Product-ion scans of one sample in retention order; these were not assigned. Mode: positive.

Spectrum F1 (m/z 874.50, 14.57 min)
pic 86.0973 / 22, pic 120.0817 / 93, pic 136.0769 / 62, pic 159.0936 / 24, pic 248.1268 / 23, pic 288.1584 / 41, pic 398.2061 / 36, pic 409.1624 / 26,
pic 416.2156 / 100, pic 417.2216 / 30, pic 425.1378 / 55, pic 511.2551 / 25, pic 526.2513 / 24, pic 556.2859 / 24, pic 574.2839 / 26, pic 687.3705 / 25,
pic 702.3427 / 39, pic 852.4887 / 24, pic 856.5144 / 23, pic 861.4466 / 23, pic 872.0193 / 26, pic 872.2863 / 25

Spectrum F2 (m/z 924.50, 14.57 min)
pic 86.0952 / 26, pic 120.0811 / 76, pic 136.0766 / 61, pic 147.0773 / 25, pic 248.1255 / 34, pic 270.1464 / 35, pic 288.1566 / 46, pic 398.2017 / 48,
pic 416.2130 / 100, pic 417.2133 / 25, pic 556.2707 / 27, pic 574.2817 / 22, pic 684.3408 / 26, pic 702.3412 / 69, pic 703.3397 / 24, pic 815.4401 / 26,
pic 914.4513 / 31, pic 917.8111 / 23, pic 918.9920 / 21, pic 919.7819 / 32, pic 920.0331 / 24, pic 922.0633 / 21

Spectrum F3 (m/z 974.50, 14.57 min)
pic 120.0807 / 52, pic 136.0768 / 35, pic 147.0765 / 30, pic 248.1255 / 39, pic 270.1464 / 21, pic 288.1548 / 50, pic 398.1999 / 43, pic 416.2128 / 100,
pic 417.2149 / 26, pic 556.2800 / 26, pic 574.2838 / 26, pic 645.3163 / 21, pic 702.3416 / 59, pic 703.3348 / 25, pic 815.4200 / 25, pic 963.8445 / 32,
pic 966.4141 / 22, pic 968.6992 / 23, pic 968.9492 / 23, pic 970.8145 / 25, pic 970.9396 / 40, pic 972.0699 / 37

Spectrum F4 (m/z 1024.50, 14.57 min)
pic 120.0806 / 33, pic 136.0768 / 27, pic 147.0771 / 25, pic 248.1238 / 32, pic 270.1458 / 21, pic 288.1560 / 38, pic 398.1983 / 25, pic 416.2165 / 100,
pic 417.2179 / 21, pic 556.2762 / 21, pic 574.2826 / 17, pic 684.3292 / 18, pic 702.3381 / 56, pic 703.3470 / 22, pic 944.4685 / 18, pic 1015.4525 / 22,
pic 1016.1775 / 16, pic 1018.1782 / 20, pic 1020.5670 / 28, pic 1022.3215 / 18, pic 1022.7158 / 20, pic 1022.9285 / 25

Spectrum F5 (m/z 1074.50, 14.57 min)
pic 120.0801 / 23, pic 136.0762 / 16, pic 147.0763 / 18, pic 248.1233 / 26, pic 270.1426 / 22, pic 288.1560 / 49, pic 398.2013 / 21, pic 416.2135 / 100,
pic 417.2124 / 31, pic 556.2739 / 20, pic 574.2797 / 18, pic 645.3198 / 18, pic 702.3415 / 49, pic 703.3455 / 20, pic 816.4057 / 16, pic 944.4559 / 23

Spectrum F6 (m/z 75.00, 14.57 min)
pic 50.0143 / 3, pic 51.0220 / 3, pic 53.0011 / 22, pic 53.0386 / 8, pic 55.0547 / 5, pic 58.0313 / 2, pic 59.0003 / 6, pic 59.0488 / 100,
pic 60.0510 / 13, pic 61.0293 / 9, pic 61.0405 / 14, pic 66.0401 / 2, pic 69.0431 / 11, pic 72.0443 / 2, pic 72.0835 / 5

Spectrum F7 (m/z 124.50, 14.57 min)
pic 51.0211 / 11, pic 55.0550 / 14, pic 58.0636 / 49, pic 59.0485 / 42, pic 59.0721 / 12, pic 65.0380 / 26, pic 70.0639 / 13, pic 72.0796 / 18,
pic 73.0664 / 16, pic 77.0380 / 23, pic 79.0524 / 16, pic 84.9586 / 14, pic 91.0526 / 17, pic 93.0656 / 14, pic 106.0610 / 15, pic 109.0122 / 11,
pic 114.0610 / 12, pic 114.0943 / 11, pic 118.0832 / 100, pic 119.0843 / 15, pic 121.0256 / 16, pic 122.0920 / 17

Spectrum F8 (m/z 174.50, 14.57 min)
pic 73.0657 / 23, pic 84.9608 / 21, pic 91.0554 / 17, pic 107.0850 / 18, pic 117.0588 / 32, pic 133.0677 / 15, pic 133.1002 / 16, pic 135.0433 / 32,
pic 135.1008 / 36, pic 141.9575 / 17, pic 149.0230 / 59, pic 149.1160 / 21, pic 150.0250 / 28, pic 151.1145 / 15, pic 156.0838 / 15, pic 157.0899 / 15,
pic 158.1526 / 100, pic 163.0409 / 61, pic 163.1194 / 17, pic 166.0897 / 16, pic 170.0974 / 16, pic 171.1512 / 17

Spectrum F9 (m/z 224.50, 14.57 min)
pic 81.0704 / 17, pic 95.0864 / 17, pic 133.1007 / 27, pic 135.0817 / 35, pic 141.0029 / 16, pic 149.0241 / 71, pic 159.0678 / 34, pic 165.0550 / 16,
pic 175.1488 / 22, pic 177.0576 / 16, pic 177.1301 / 18, pic 191.1430 / 18, pic 195.1389 / 95, pic 203.1493 / 19, pic 205.1607 / 100, pic 206.1655 / 27,
pic 207.1731 / 18, pic 211.1681 / 18, pic 213.1538 / 20, pic 219.1749 / 28, pic 220.1814 / 34, pic 222.1159 / 16

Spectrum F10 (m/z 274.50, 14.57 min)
pic 57.0707 / 5, pic 81.0704 / 5, pic 91.0550 / 4, pic 93.0709 / 4, pic 95.0868 / 5, pic 109.1018 / 4, pic 121.0291 / 4, pic 121.0653 / 6,
pic 121.1015 / 3, pic 133.1014 / 5, pic 149.0238 / 100, pic 150.0261 / 10, pic 193.1248 / 7, pic 205.0872 / 8, pic 237.1505 / 15, pic 253.1489 / 4,
pic 254.2443 / 4, pic 256.2971 / 11, pic 261.2190 / 5, pic 262.2487 / 4, pic 270.2844 / 5, pic 271.2463 / 5

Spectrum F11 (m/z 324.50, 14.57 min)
pic 69.0681 / 4, pic 81.0691 / 6, pic 95.0841 / 6, pic 109.0985 / 5, pic 113.0587 / 12, pic 121.1015 / 4, pic 133.0993 / 5, pic 135.1154 / 4,
pic 243.2087 / 6, pic 261.2198 / 8, pic 275.1968 / 6, pic 277.2153 / 5, pic 279.2318 / 100, pic 280.2356 / 32, pic 283.1729 / 4, pic 285.1913 / 4,
pic 297.2402 / 16, pic 298.2457 / 5, pic 309.2033 / 4, pic 314.2654 / 5, pic 314.3386 / 17, pic 315.3443 / 4

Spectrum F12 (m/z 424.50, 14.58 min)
pic 69.0327 / 7, pic 93.0692 / 5, pic 105.0691 / 100, pic 106.0732 / 10, pic 119.0490 / 5, pic 121.0648 / 75, pic 122.0675 / 10, pic 129.0545 / 12,
pic 147.0658 / 16, pic 267.1245 / 33, pic 268.1290 / 8, pic 281.1054 / 6, pic 369.1712 / 5, pic 387.1815 / 61, pic 388.1873 / 34, pic 389.1874 / 9,
pic 404.2088 / 8, pic 409.1643 / 65, pic 410.1670 / 19, pic 411.1701 / 5, pic 414.3009 / 15, pic 415.3036 / 6

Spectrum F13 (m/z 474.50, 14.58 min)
pic 147.0656 / 12, pic 271.2445 / 19, pic 321.2564 / 12, pic 339.2763 / 16, pic 341.0188 / 48, pic 342.0244 / 15, pic 414.3047 / 100, pic 415.3082 / 40,
pic 425.1370 / 13, pic 429.0934 / 26, pic 432.3122 / 37, pic 433.3180 / 17, pic 445.1236 / 29, pic 450.3249 / 35, pic 456.3383 / 14, pic 457.3225 / 13,
pic 462.2673 / 29, pic 463.2657 / 24, pic 464.2887 / 12, pic 465.3067 / 20, pic 469.1839 / 11, pic 472.3052 / 46

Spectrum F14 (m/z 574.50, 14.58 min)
pic 180.1017 / 46, pic 303.1681 / 78, pic 383.3275 / 47, pic 410.3229 / 73, pic 446.1700 / 39, pic 464.2813 / 100, pic 519.2481 / 45, pic 528.1774 / 45,
pic 546.1915 / 45, pic 552.3998 / 37, pic 558.4106 / 93, pic 559.2943 / 49, pic 559.3570 / 66, pic 560.3426 / 44, pic 561.3223 / 62, pic 562.3181 / 41,
pic 563.3431 / 64, pic 567.2726 / 37, pic 568.3533 / 41, pic 569.1978 / 76, pic 569.3571 / 52, pic 571.2449 / 38

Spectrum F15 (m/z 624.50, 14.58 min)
pic 299.1401 / 46, pic 355.0692 / 53, pic 356.0697 / 24, pic 383.3296 / 49, pic 399.3277 / 31, pic 401.3383 / 23, pic 559.3602 / 34, pic 571.2671 / 23,
pic 577.3674 / 21, pic 602.1486 / 48, pic 606.2941 / 25, pic 607.3013 / 22, pic 608.3413 / 25, pic 610.1803 / 78, pic 611.1749 / 44, pic 611.2390 / 46,
pic 612.1879 / 32, pic 613.3809 / 32, pic 615.3077 / 23, pic 617.2556 / 100, pic 618.2706 / 33, pic 619.2872 / 28

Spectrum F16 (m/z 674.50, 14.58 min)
pic 285.1904 / 15, pic 302.2152 / 35, pic 303.2175 / 9, pic 329.1511 / 10, pic 409.1599 / 9, pic 475.3237 / 9, pic 651.3513 / 100, pic 652.3529 / 42,
pic 653.3320 / 42, pic 654.3477 / 19, pic 655.2285 / 10, pic 655.2977 / 9, pic 657.2448 / 12, pic 657.2942 / 22, pic 658.3339 / 15, pic 661.2606 / 9,
pic 663.2861 / 18, pic 664.2927 / 10, pic 665.3186 / 14, pic 667.2783 / 9, pic 668.2230 / 10, pic 671.2175 / 11

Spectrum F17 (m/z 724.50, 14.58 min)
pic 409.1627 / 100, pic 410.1648 / 29, pic 425.1372 / 48, pic 426.1399 / 15, pic 513.1370 / 16, pic 604.1523 / 16, pic 701.2183 / 26, pic 702.2178 / 14,
pic 702.3464 / 20, pic 703.3371 / 31, pic 704.3427 / 23, pic 705.3635 / 26, pic 707.2213 / 14, pic 707.3598 / 14, pic 708.4052 / 15, pic 709.2903 / 26,
pic 711.3438 / 17, pic 716.2425 / 15, pic 717.2233 / 59, pic 718.2210 / 30, pic 719.2196 / 20, pic 720.3130 / 18

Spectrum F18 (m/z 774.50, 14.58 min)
pic 120.0793 / 7, pic 136.0767 / 4, pic 384.2252 / 3, pic 387.1807 / 21, pic 388.1854 / 6, pic 404.2081 / 12, pic 405.2143 / 3, pic 409.1626 / 100,
pic 410.1660 / 32, pic 411.1682 / 5, pic 416.2137 / 4, pic 425.1360 / 6, pic 751.3716 / 3, pic 755.3499 / 3, pic 756.1711 / 3, pic 758.2390 / 5,
pic 761.4532 / 3, pic 762.1575 / 4, pic 764.1611 / 3, pic 764.4006 / 3, pic 764.5578 / 3, pic 771.5381 / 3

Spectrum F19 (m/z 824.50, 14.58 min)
pic 120.0787 / 3, pic 416.2150 / 2, pic 425.1368 / 100, pic 426.1412 / 33, pic 427.1387 / 11, pic 428.1399 / 3, pic 811.3009 / 5

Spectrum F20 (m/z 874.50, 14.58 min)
pic 86.0968 / 23, pic 120.0823 / 84, pic 136.0779 / 62, pic 147.0791 / 22, pic 248.1260 / 31, pic 270.1472 / 20, pic 288.1596 / 32, pic 398.2020 / 27,
pic 416.2161 / 100, pic 417.2206 / 22, pic 425.1364 / 32, pic 556.2728 / 28, pic 574.2917 / 19, pic 702.3429 / 53, pic 703.3579 / 20, pic 780.3928 / 23,
pic 796.4029 / 18, pic 815.4324 / 19, pic 853.4065 / 22, pic 855.4769 / 21, pic 861.4720 / 22, pic 864.9052 / 18

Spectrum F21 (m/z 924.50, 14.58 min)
pic 86.0972 / 24, pic 120.0816 / 82, pic 136.0766 / 60, pic 147.0770 / 30, pic 248.1268 / 43, pic 270.1420 / 27, pic 288.1580 / 49, pic 398.1999 / 35,
pic 416.2182 / 100, pic 417.2207 / 23, pic 556.2784 / 24, pic 574.2866 / 36, pic 684.3287 / 23, pic 702.3406 / 52, pic 703.3494 / 23, pic 908.1700 / 23,
pic 910.5026 / 25, pic 912.4368 / 25, pic 915.4907 / 28, pic 915.6452 / 28, pic 917.7062 / 30, pic 922.1796 / 28

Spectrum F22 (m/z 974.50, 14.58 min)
pic 120.0820 / 46, pic 136.0775 / 38, pic 147.0786 / 22, pic 248.1267 / 35, pic 270.1446 / 18, pic 288.1588 / 40, pic 398.2018 / 30, pic 416.2155 / 100,
pic 417.2181 / 26, pic 544.2695 / 19, pic 556.2733 / 24, pic 574.2883 / 20, pic 702.3478 / 49, pic 703.3429 / 22, pic 944.4752 / 25, pic 966.1487 / 23,
pic 966.4616 / 18, pic 968.4555 / 20, pic 968.8433 / 18, pic 970.4210 / 18, pic 970.6171 / 17, pic 970.9529 / 19

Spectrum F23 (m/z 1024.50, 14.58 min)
pic 120.0809 / 35, pic 136.0751 / 27, pic 147.0780 / 30, pic 248.1238 / 31, pic 270.1453 / 23, pic 288.1555 / 47, pic 398.1971 / 22, pic 416.2147 / 100,
pic 417.2176 / 30, pic 556.2718 / 23, pic 574.2815 / 21, pic 702.3441 / 48, pic 703.3342 / 18, pic 815.4196 / 20, pic 944.4634 / 19, pic 1011.5413 / 20,
pic 1018.0768 / 16, pic 1020.4263 / 32, pic 1020.5777 / 18, pic 1020.7482 / 24, pic 1021.0836 / 16, pic 1021.9604 / 16

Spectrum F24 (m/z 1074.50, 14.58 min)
pic 120.0804 / 17, pic 248.1259 / 22, pic 270.1446 / 18, pic 288.1579 / 49, pic 398.2051 / 17, pic 416.2159 / 100, pic 417.2175 / 24, pic 556.2707 / 20,
pic 574.2828 / 15, pic 684.3283 / 14, pic 702.3501 / 38, pic 1054.6177 / 14

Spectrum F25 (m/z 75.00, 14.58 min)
pic 51.0202 / 6, pic 53.0013 / 10, pic 53.0381 / 9, pic 55.0550 / 3, pic 56.0474 / 2, pic 59.0502 / 100, pic 60.0524 / 4, pic 60.0770 / 6,
pic 61.0339 / 10, pic 65.0373 / 2, pic 69.0442 / 6, pic 72.0826 / 2, pic 73.0710 / 4

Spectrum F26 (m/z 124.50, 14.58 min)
pic 58.0655 / 51, pic 59.0476 / 46, pic 59.0739 / 24, pic 61.0297 / 17, pic 65.0408 / 18, pic 66.0423 / 15, pic 72.0798 / 19, pic 73.0645 / 29,
pic 77.0394 / 25, pic 89.0574 / 12, pic 91.0538 / 17, pic 93.0657 / 24, pic 107.0747 / 13, pic 108.0834 / 17, pic 109.0141 / 14, pic 109.0731 / 11,
pic 114.0684 / 11, pic 115.0494 / 12, pic 118.0861 / 100, pic 119.0918 / 12, pic 121.0298 / 19, pic 121.0895 / 12

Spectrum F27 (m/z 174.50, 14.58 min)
pic 67.0522 / 23, pic 84.9606 / 24, pic 91.0541 / 23, pic 105.0698 / 50, pic 107.0508 / 26, pic 117.0676 / 30, pic 121.0763 / 31, pic 129.0639 / 28,
pic 135.0471 / 25, pic 139.0814 / 27, pic 149.0250 / 63, pic 150.0289 / 33, pic 153.0751 / 30, pic 158.1553 / 100, pic 159.0920 / 35, pic 159.1547 / 23,
pic 162.1257 / 47, pic 163.0440 / 41, pic 163.1214 / 26, pic 167.1012 / 45, pic 170.0975 / 25, pic 171.1480 / 48

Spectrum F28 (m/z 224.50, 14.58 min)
pic 67.0540 / 27, pic 77.0395 / 29, pic 81.0700 / 20, pic 93.0680 / 21, pic 95.0859 / 23, pic 109.1016 / 25, pic 117.0674 / 26, pic 129.0678 / 32,
pic 135.0811 / 39, pic 145.1028 / 21, pic 149.0234 / 100, pic 159.0644 / 42, pic 161.1016 / 20, pic 165.0556 / 34, pic 175.1437 / 27, pic 177.1298 / 26,
pic 193.1558 / 32, pic 195.1345 / 55, pic 205.1607 / 65, pic 210.1503 / 19, pic 211.1558 / 20, pic 220.1772 / 21

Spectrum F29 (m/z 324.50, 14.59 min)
pic 81.0689 / 4, pic 95.0848 / 5, pic 113.0581 / 14, pic 113.0938 / 4, pic 121.1014 / 5, pic 123.1159 / 3, pic 131.0836 / 4, pic 133.0994 / 6,
pic 135.1160 / 4, pic 189.1581 / 3, pic 243.2109 / 4, pic 261.2221 / 8, pic 277.2132 / 4, pic 279.2306 / 100, pic 280.2318 / 26, pic 293.2061 / 6,
pic 295.2271 / 3, pic 297.2395 / 15, pic 298.2495 / 4, pic 314.2704 / 5, pic 314.3430 / 16, pic 318.2891 / 3

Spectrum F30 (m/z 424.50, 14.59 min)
pic 69.0330 / 7, pic 93.0701 / 6, pic 105.0693 / 100, pic 106.0726 / 7, pic 111.0431 / 5, pic 119.0491 / 5, pic 121.0646 / 77, pic 122.0685 / 13,
pic 129.0544 / 11, pic 147.0660 / 17, pic 267.1230 / 34, pic 268.1277 / 8, pic 281.1028 / 8, pic 369.1677 / 5, pic 387.1793 / 69, pic 388.1848 / 49,
pic 389.1893 / 10, pic 404.2066 / 7, pic 409.1624 / 64, pic 410.1676 / 18, pic 414.2986 / 17, pic 415.3005 / 5

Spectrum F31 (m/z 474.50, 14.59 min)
pic 147.0640 / 12, pic 221.0833 / 13, pic 271.2442 / 20, pic 339.2614 / 17, pic 341.0146 / 29, pic 342.0178 / 19, pic 414.3006 / 100, pic 415.3031 / 46,
pic 425.1336 / 16, pic 429.0859 / 21, pic 430.0874 / 15, pic 432.3096 / 45, pic 433.3148 / 19, pic 445.1210 / 28, pic 450.3218 / 39, pic 451.3286 / 14,
pic 462.2586 / 34, pic 463.2572 / 27, pic 464.2787 / 24, pic 465.2794 / 18, pic 466.2974 / 13, pic 472.3043 / 58

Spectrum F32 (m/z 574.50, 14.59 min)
pic 180.1020 / 32, pic 303.1646 / 64, pic 410.3256 / 54, pic 446.1649 / 34, pic 464.2803 / 100, pic 465.2859 / 44, pic 528.1747 / 39, pic 541.3868 / 31,
pic 546.1840 / 48, pic 551.3014 / 30, pic 555.3351 / 32, pic 557.2902 / 32, pic 558.4237 / 50, pic 559.2170 / 34, pic 559.2964 / 34, pic 559.3781 / 47,
pic 561.3210 / 51, pic 562.3167 / 37, pic 563.3449 / 38, pic 564.2139 / 35, pic 567.2849 / 39, pic 569.3067 / 32

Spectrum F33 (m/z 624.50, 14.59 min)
pic 299.1384 / 47, pic 313.1540 / 19, pic 355.0690 / 50, pic 356.0681 / 17, pic 383.3263 / 42, pic 399.3262 / 30, pic 401.3423 / 25, pic 559.3655 / 39,
pic 577.3755 / 24, pic 602.1513 / 54, pic 603.1638 / 25, pic 606.2906 / 37, pic 608.3531 / 21, pic 610.1829 / 73, pic 611.2139 / 100, pic 612.1837 / 28,
pic 613.3083 / 20, pic 613.4022 / 18, pic 615.2187 / 18, pic 615.3110 / 25, pic 617.2567 / 89, pic 618.2560 / 37

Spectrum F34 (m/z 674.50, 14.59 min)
pic 285.1941 / 13, pic 302.2172 / 36, pic 329.1480 / 13, pic 355.0754 / 8, pic 409.1603 / 10, pic 429.0897 / 10, pic 475.3329 / 12, pic 651.3532 / 100,
pic 652.3534 / 46, pic 653.3290 / 45, pic 654.3343 / 10, pic 655.2567 / 18, pic 657.2303 / 12, pic 657.2911 / 15, pic 657.3558 / 8, pic 661.2318 / 12,
pic 662.2730 / 9, pic 663.2830 / 25, pic 665.3230 / 11, pic 667.3241 / 9, pic 669.2927 / 10, pic 672.3171 / 11

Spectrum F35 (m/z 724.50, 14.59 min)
pic 409.1644 / 100, pic 410.1643 / 32, pic 425.1369 / 64, pic 426.1399 / 17, pic 604.1349 / 12, pic 701.2314 / 17, pic 702.3422 / 14, pic 703.3399 / 45,
pic 704.3320 / 12, pic 705.3251 / 15, pic 706.3487 / 10, pic 707.3564 / 12, pic 710.3707 / 8, pic 714.3522 / 8, pic 715.3132 / 10, pic 716.1885 / 8,
pic 717.2189 / 47, pic 717.3448 / 12, pic 718.2214 / 28, pic 719.2225 / 18, pic 720.2012 / 8, pic 720.4117 / 13

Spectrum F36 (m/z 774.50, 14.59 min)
pic 120.0790 / 7, pic 136.0748 / 4, pic 384.2171 / 4, pic 387.1794 / 28, pic 388.1818 / 7, pic 398.1984 / 3, pic 404.2043 / 21, pic 405.2050 / 6,
pic 409.1601 / 100, pic 410.1640 / 24, pic 411.1674 / 4, pic 416.2146 / 4, pic 425.1336 / 14, pic 755.3372 / 4, pic 757.3848 / 3, pic 758.2216 / 5,
pic 759.2152 / 4, pic 760.1801 / 4, pic 762.1273 / 4, pic 769.4069 / 4, pic 770.3953 / 4, pic 772.4064 / 7

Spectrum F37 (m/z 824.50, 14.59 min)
pic 425.1336 / 100, pic 426.1400 / 33, pic 427.1362 / 15, pic 428.1333 / 4, pic 811.3118 / 3

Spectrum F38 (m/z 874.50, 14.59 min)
pic 86.0957 / 32, pic 120.0797 / 91, pic 136.0745 / 68, pic 248.1238 / 40, pic 398.1924 / 40, pic 409.1599 / 32, pic 416.2082 / 100, pic 425.1376 / 32,
pic 556.2922 / 27, pic 574.2919 / 28, pic 684.3263 / 32, pic 702.3444 / 64, pic 703.3411 / 25, pic 815.4428 / 32, pic 850.4470 / 26, pic 853.4406 / 25,
pic 854.4347 / 32, pic 855.3937 / 29, pic 856.6574 / 26, pic 862.4579 / 33, pic 864.2158 / 32, pic 871.6298 / 33

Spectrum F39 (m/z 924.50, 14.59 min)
pic 86.0971 / 26, pic 120.0806 / 72, pic 136.0756 / 53, pic 147.0757 / 27, pic 248.1228 / 35, pic 270.1429 / 25, pic 288.1545 / 43, pic 398.2029 / 40,
pic 416.2117 / 100, pic 417.2139 / 20, pic 556.2698 / 25, pic 574.2876 / 22, pic 684.3272 / 24, pic 702.3370 / 40, pic 703.3453 / 24, pic 815.4145 / 24,
pic 906.6083 / 21, pic 912.2723 / 20, pic 917.8995 / 26, pic 919.7394 / 25, pic 920.0958 / 21, pic 920.4774 / 23

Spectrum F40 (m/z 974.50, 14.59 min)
pic 86.0961 / 19, pic 120.0803 / 51, pic 136.0751 / 41, pic 147.0772 / 29, pic 248.1241 / 35, pic 270.1448 / 25, pic 288.1556 / 46, pic 398.1982 / 31,
pic 416.2165 / 100, pic 417.2160 / 37, pic 556.2724 / 28, pic 574.2843 / 19, pic 684.3317 / 24, pic 702.3413 / 54, pic 703.3395 / 20, pic 960.6057 / 18,
pic 964.0436 / 25, pic 966.3354 / 21, pic 966.5024 / 23, pic 968.9830 / 18, pic 970.9045 / 17, pic 971.1437 / 27

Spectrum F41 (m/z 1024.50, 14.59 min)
pic 120.0812 / 41, pic 136.0776 / 30, pic 147.0776 / 27, pic 248.1245 / 36, pic 270.1470 / 25, pic 288.1571 / 58, pic 398.2006 / 28, pic 416.2162 / 100,
pic 417.2161 / 21, pic 556.2708 / 32, pic 574.2791 / 25, pic 684.3309 / 20, pic 702.3376 / 65, pic 703.3502 / 21, pic 815.4283 / 19, pic 1018.0599 / 28,
pic 1019.4711 / 20, pic 1020.4404 / 46, pic 1020.6227 / 35, pic 1021.9508 / 19, pic 1022.7751 / 34, pic 1022.9153 / 20

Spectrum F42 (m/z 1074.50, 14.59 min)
pic 120.0800 / 20, pic 136.0751 / 18, pic 147.0763 / 20, pic 248.1265 / 23, pic 270.1464 / 18, pic 288.1553 / 39, pic 398.2008 / 20, pic 416.2134 / 100,
pic 417.2156 / 30, pic 574.2828 / 15, pic 645.3197 / 16, pic 684.3301 / 19, pic 702.3429 / 48, pic 703.3380 / 22, pic 815.4241 / 17, pic 816.4240 / 18,
pic 944.4748 / 17

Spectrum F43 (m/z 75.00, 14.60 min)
pic 51.0199 / 3, pic 53.0009 / 18, pic 53.0387 / 2, pic 55.0559 / 6, pic 56.0505 / 3, pic 58.0287 / 3, pic 58.0408 / 3, pic 58.0641 / 3,
pic 58.8744 / 2, pic 59.0492 / 100, pic 60.0538 / 2, pic 60.0799 / 13, pic 61.0310 / 13, pic 65.0391 / 3, pic 69.0440 / 14, pic 73.0836 / 5

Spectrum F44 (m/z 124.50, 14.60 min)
pic 58.0659 / 36, pic 59.0506 / 50, pic 59.0742 / 14, pic 65.0382 / 19, pic 70.0669 / 11, pic 72.0819 / 18, pic 73.0655 / 23, pic 77.0382 / 17,
pic 79.0550 / 16, pic 81.0719 / 13, pic 91.0569 / 16, pic 93.0604 / 16, pic 96.0866 / 11, pic 100.0767 / 12, pic 105.0698 / 13, pic 108.0836 / 21,
pic 114.0932 / 16, pic 118.0870 / 100, pic 119.0848 / 11, pic 120.0832 / 12, pic 121.0300 / 20, pic 122.0968 / 16

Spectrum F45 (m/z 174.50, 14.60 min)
pic 55.0551 / 22, pic 77.0378 / 30, pic 84.9598 / 33, pic 91.0548 / 24, pic 93.0657 / 25, pic 105.0710 / 25, pic 123.1198 / 25, pic 131.0827 / 24,
pic 133.0635 / 30, pic 135.0445 / 45, pic 135.1067 / 38, pic 142.0759 / 22, pic 149.0246 / 89, pic 151.1123 / 38, pic 157.0952 / 25, pic 158.1555 / 100,
pic 159.0812 / 23, pic 162.1193 / 30, pic 163.0412 / 51, pic 164.1452 / 30, pic 165.1360 / 20, pic 170.0953 / 44

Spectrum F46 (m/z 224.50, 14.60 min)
pic 67.0543 / 21, pic 69.0686 / 18, pic 81.0696 / 17, pic 117.0665 / 21, pic 121.0653 / 17, pic 129.0684 / 26, pic 131.0915 / 18, pic 135.0807 / 18,
pic 141.0006 / 19, pic 145.0996 / 18, pic 149.0231 / 100, pic 159.0654 / 22, pic 175.1467 / 23, pic 177.0578 / 19, pic 177.1265 / 18, pic 181.0881 / 25,
pic 195.1355 / 60, pic 205.1581 / 65, pic 209.1212 / 20, pic 213.1582 / 21, pic 214.0881 / 25, pic 217.1100 / 29

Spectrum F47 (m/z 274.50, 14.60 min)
pic 57.0690 / 4, pic 67.0532 / 2, pic 81.0685 / 4, pic 95.0838 / 4, pic 113.0942 / 3, pic 119.0831 / 2, pic 121.0274 / 5, pic 121.0632 / 3,
pic 133.0982 / 4, pic 149.0216 / 100, pic 149.1329 / 3, pic 150.0240 / 11, pic 193.1213 / 4, pic 195.1362 / 4, pic 201.0470 / 4, pic 205.0860 / 7,
pic 226.1791 / 3, pic 237.1492 / 7, pic 254.2478 / 3, pic 256.2985 / 8, pic 261.2200 / 5, pic 270.2771 / 4

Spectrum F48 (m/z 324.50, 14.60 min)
pic 67.0534 / 4, pic 69.0698 / 4, pic 81.0701 / 6, pic 95.0851 / 7, pic 109.0991 / 4, pic 113.0587 / 10, pic 113.0959 / 5, pic 121.1010 / 5,
pic 123.1171 / 4, pic 133.0993 / 8, pic 135.1176 / 5, pic 149.1331 / 4, pic 243.2079 / 5, pic 261.2218 / 13, pic 277.2189 / 4, pic 279.2318 / 100,
pic 280.2340 / 27, pic 293.2103 / 8, pic 295.2249 / 4, pic 297.2422 / 16, pic 314.2679 / 5, pic 314.3454 / 14

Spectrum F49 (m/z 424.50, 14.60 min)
pic 69.0328 / 7, pic 93.0688 / 6, pic 105.0687 / 100, pic 106.0729 / 8, pic 119.0482 / 5, pic 121.0640 / 69, pic 122.0670 / 8, pic 129.0542 / 13,
pic 147.0647 / 18, pic 267.1223 / 32, pic 268.1268 / 8, pic 281.0999 / 7, pic 369.1662 / 6, pic 387.1793 / 67, pic 388.1842 / 38, pic 389.1859 / 6,
pic 404.2064 / 9, pic 409.1617 / 67, pic 410.1662 / 26, pic 411.1640 / 4, pic 414.2999 / 15, pic 415.3029 / 5

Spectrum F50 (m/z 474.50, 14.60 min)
pic 147.0660 / 10, pic 221.0838 / 11, pic 271.2423 / 18, pic 321.2566 / 14, pic 339.2661 / 19, pic 341.0169 / 33, pic 342.0202 / 14, pic 343.0165 / 11,
pic 414.2984 / 100, pic 415.3037 / 50, pic 425.1391 / 13, pic 429.0863 / 22, pic 432.3070 / 46, pic 433.3155 / 13, pic 445.1158 / 26, pic 446.1133 / 13,
pic 450.3247 / 20, pic 462.2652 / 21, pic 463.2502 / 15, pic 464.2807 / 16, pic 466.2841 / 11, pic 472.3026 / 37

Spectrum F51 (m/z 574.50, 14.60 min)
pic 180.1029 / 25, pic 303.1761 / 73, pic 383.3330 / 25, pic 410.3227 / 43, pic 411.3215 / 25, pic 446.1765 / 35, pic 464.2888 / 67, pic 504.1874 / 27,
pic 528.1750 / 35, pic 541.3807 / 43, pic 546.1880 / 35, pic 551.2982 / 29, pic 555.3239 / 46, pic 558.4300 / 56, pic 559.2005 / 34, pic 559.3521 / 100,
pic 561.3176 / 51, pic 563.3342 / 42, pic 568.1716 / 26, pic 568.3479 / 25, pic 569.1985 / 38, pic 569.3041 / 30

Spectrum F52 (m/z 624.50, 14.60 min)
pic 299.1417 / 48, pic 355.0719 / 60, pic 356.0774 / 20, pic 357.0738 / 19, pic 383.3346 / 54, pic 401.3430 / 24, pic 541.3602 / 19, pic 559.3659 / 47,
pic 577.3796 / 30, pic 595.3862 / 21, pic 602.1557 / 59, pic 603.1637 / 32, pic 606.3040 / 29, pic 610.1832 / 69, pic 611.1893 / 56, pic 611.2521 / 40,
pic 612.1951 / 37, pic 613.2944 / 21, pic 613.4017 / 30, pic 617.2611 / 100, pic 618.2640 / 52, pic 619.2670 / 23

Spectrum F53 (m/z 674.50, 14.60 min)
pic 285.1921 / 13, pic 302.2157 / 31, pic 303.2154 / 9, pic 329.1479 / 13, pic 409.1670 / 8, pic 429.0862 / 9, pic 651.3522 / 100, pic 652.3458 / 50,
pic 653.3132 / 9, pic 653.3529 / 25, pic 654.3397 / 16, pic 655.2732 / 13, pic 655.3947 / 8, pic 656.2583 / 15, pic 657.2848 / 21, pic 660.3286 / 8,
pic 663.3028 / 11, pic 664.3254 / 9, pic 665.3339 / 10, pic 667.3026 / 11, pic 669.2264 / 9, pic 671.2383 / 9

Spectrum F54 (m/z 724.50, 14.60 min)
pic 393.1793 / 10, pic 409.1616 / 100, pic 410.1635 / 31, pic 425.1339 / 70, pic 426.1429 / 12, pic 604.1416 / 14, pic 701.2168 / 18, pic 701.3158 / 10,
pic 702.3586 / 12, pic 703.3384 / 22, pic 705.3333 / 12, pic 706.1534 / 10, pic 707.3258 / 13, pic 714.3239 / 9, pic 715.2372 / 15, pic 715.3696 / 9,
pic 716.1889 / 10, pic 717.2149 / 51, pic 718.2067 / 21, pic 719.1964 / 10, pic 719.3500 / 10, pic 722.1791 / 15

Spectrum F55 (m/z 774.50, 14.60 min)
pic 120.0786 / 9, pic 136.0753 / 6, pic 387.1776 / 22, pic 388.1842 / 5, pic 404.2025 / 10, pic 409.1615 / 100, pic 410.1668 / 24, pic 416.2104 / 7,
pic 425.1332 / 10, pic 758.4293 / 5, pic 759.3560 / 4, pic 760.2183 / 6, pic 761.4026 / 10, pic 762.1332 / 7, pic 762.4128 / 6, pic 763.2569 / 5,
pic 763.3989 / 5, pic 764.1310 / 4, pic 765.4360 / 6, pic 766.3831 / 5, pic 768.4553 / 5, pic 769.3229 / 5

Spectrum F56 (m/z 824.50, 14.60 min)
pic 120.0788 / 4, pic 136.0746 / 2, pic 416.2153 / 3, pic 425.1340 / 100, pic 426.1390 / 27, pic 427.1358 / 15, pic 428.1344 / 4, pic 811.3120 / 2

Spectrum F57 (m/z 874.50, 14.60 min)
pic 86.0956 / 35, pic 120.0801 / 87, pic 129.1006 / 22, pic 130.0485 / 21, pic 136.0745 / 59, pic 147.0765 / 25, pic 248.1226 / 39, pic 270.1430 / 23,
pic 288.1560 / 34, pic 398.1952 / 41, pic 416.2111 / 100, pic 417.2054 / 30, pic 425.1328 / 47, pic 556.2729 / 27, pic 684.3397 / 29, pic 702.3433 / 58,
pic 815.4345 / 24, pic 854.4295 / 26, pic 856.3889 / 21, pic 858.3963 / 23, pic 869.6900 / 24, pic 869.8308 / 25

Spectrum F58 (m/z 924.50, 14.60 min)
pic 86.0963 / 27, pic 120.0794 / 76, pic 136.0744 / 62, pic 147.0761 / 32, pic 248.1226 / 42, pic 288.1552 / 49, pic 398.1987 / 33, pic 416.2087 / 100,
pic 417.2187 / 24, pic 556.2687 / 31, pic 574.2806 / 28, pic 684.3356 / 24, pic 702.3336 / 57, pic 816.4434 / 22, pic 913.4998 / 27, pic 913.6768 / 23,
pic 915.3302 / 37, pic 916.5051 / 25, pic 917.5897 / 28, pic 917.8422 / 26, pic 919.6945 / 23, pic 924.5025 / 25

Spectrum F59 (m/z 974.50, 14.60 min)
pic 120.0812 / 53, pic 136.0759 / 38, pic 147.0775 / 27, pic 248.1237 / 36, pic 270.1439 / 23, pic 288.1558 / 48, pic 398.2014 / 31, pic 416.2146 / 100,
pic 556.2699 / 40, pic 574.2833 / 24, pic 702.3433 / 58, pic 703.3545 / 21, pic 944.4888 / 21, pic 961.5227 / 23, pic 963.8766 / 22, pic 966.0128 / 34,
pic 966.1705 / 23, pic 968.5403 / 36, pic 970.6180 / 25, pic 970.8164 / 24, pic 970.9481 / 21, pic 971.2685 / 21

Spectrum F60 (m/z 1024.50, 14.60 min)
pic 120.0805 / 39, pic 136.0761 / 28, pic 147.0761 / 22, pic 248.1232 / 34, pic 270.1429 / 23, pic 288.1546 / 55, pic 398.2021 / 27, pic 416.2127 / 100,
pic 417.2149 / 26, pic 556.2672 / 25, pic 574.2855 / 19, pic 684.3365 / 22, pic 702.3456 / 56, pic 703.3441 / 27, pic 815.4214 / 22, pic 1018.0369 / 28,
pic 1018.2528 / 20, pic 1019.9626 / 19, pic 1020.4307 / 22, pic 1020.5673 / 20, pic 1022.8153 / 23, pic 1022.9608 / 22

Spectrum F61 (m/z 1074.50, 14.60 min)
pic 120.0792 / 20, pic 136.0755 / 16, pic 147.0753 / 19, pic 248.1239 / 23, pic 270.1444 / 16, pic 288.1566 / 51, pic 398.2000 / 20, pic 416.2146 / 100,
pic 417.2193 / 32, pic 556.2723 / 19, pic 574.2855 / 15, pic 702.3433 / 40, pic 703.3452 / 16, pic 816.4247 / 14, pic 944.4691 / 16

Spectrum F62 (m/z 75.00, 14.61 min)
pic 51.0228 / 2, pic 53.0020 / 12, pic 53.0389 / 15, pic 54.0067 / 2, pic 57.0323 / 3, pic 58.0293 / 3, pic 58.0622 / 2, pic 59.0484 / 100,
pic 60.0510 / 6, pic 60.0796 / 3, pic 61.0305 / 16, pic 69.0449 / 13, pic 70.0621 / 7, pic 72.0428 / 4

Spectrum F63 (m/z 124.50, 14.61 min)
pic 55.0542 / 14, pic 58.0663 / 100, pic 59.0495 / 54, pic 59.0729 / 17, pic 60.0445 / 26, pic 65.0389 / 36, pic 70.0678 / 26, pic 72.0817 / 17,
pic 73.0653 / 26, pic 77.0392 / 34, pic 91.0564 / 17, pic 92.0491 / 11, pic 93.0667 / 15, pic 107.0815 / 24, pic 108.0472 / 12, pic 108.0833 / 11,
pic 109.0086 / 12, pic 117.0635 / 17, pic 118.0856 / 69, pic 120.0794 / 25, pic 121.0311 / 50, pic 122.0996 / 27

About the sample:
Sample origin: Homo sapiens
Mass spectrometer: TripleTOF 5600+
Study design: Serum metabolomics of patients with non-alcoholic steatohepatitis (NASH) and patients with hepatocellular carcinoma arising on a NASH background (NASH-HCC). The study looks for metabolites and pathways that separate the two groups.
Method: SWATH positive mode
Material: serum
Clinical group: NASH with hepatocellular carcinoma
Title: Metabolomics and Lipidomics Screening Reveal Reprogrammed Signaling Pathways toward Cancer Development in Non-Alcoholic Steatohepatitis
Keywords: NASH, HCC, Cancer, Metabolomics
MassIVE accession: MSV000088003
